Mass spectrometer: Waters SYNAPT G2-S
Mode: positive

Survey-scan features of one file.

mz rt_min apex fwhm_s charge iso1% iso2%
150.014 0.14 4.0e2 34 - - -
403.894 0.14 3.1e2 11 - - -
554.850 0.14 2.5e2 6 - - -
371.164 0.16 4.3e2 6 - - -
348.894 0.16 3.9e2 16 - - -
354.857 0.16 3.7e2 7 - - -
310.205 0.16 3.5e2 7 - - -
174.984 0.17 7.9e2 6 - - -
266.882 0.17 5.1e2 25 - - -
259.964 0.17 3.2e2 12 - - -
226.922 0.17 3.1e2 10 - - -
239.161 0.19 3.3e2 10 - - -
138.991 0.19 2.6e2 10 - - -
302.903 0.21 5.4e2 20 - - -
266.878 0.21 5.2e2 11 - - -
274.915 0.21 5.0e2 32 - - -
285.893 0.21 3.0e2 8 - - -
348.853 0.21 2.9e2 6 - - -
276.932 0.21 2.2e2 8 - - -
326.917 0.23 1.8e2 8 - - -
139.987 0.24 2.0e3 5 - - -
246.861 0.24 1.8e3 4 - - -
143.959 0.24 1.1e3 7 - - -
206.915 0.24 8.9e2 13 - - -
140.994 0.24 6.5e2 7 - - -
132.975 0.24 5.3e2 9 - - -
286.886 0.24 5.1e2 13 - - -
264.871 0.24 5.1e2 8 - - -
224.926 0.24 5.1e2 31 - - -
238.882 0.24 4.8e2 6 - - -
142.992 0.24 3.6e2 8 - - -
70.942 0.24 2.9e2 13 - - -
111.984 0.24 2.4e2 6 - - -
149.953 0.26 6.0e2 7 - - -
318.864 0.26 5.2e2 38 - - -
279.909 0.26 4.4e2 6 - - -
232.169 0.26 4.1e2 4 - - -
249.184 0.26 3.6e2 7 - - -
177.979 0.26 3.1e2 9 - - -
100.956 0.26 2.8e2 9 - - -
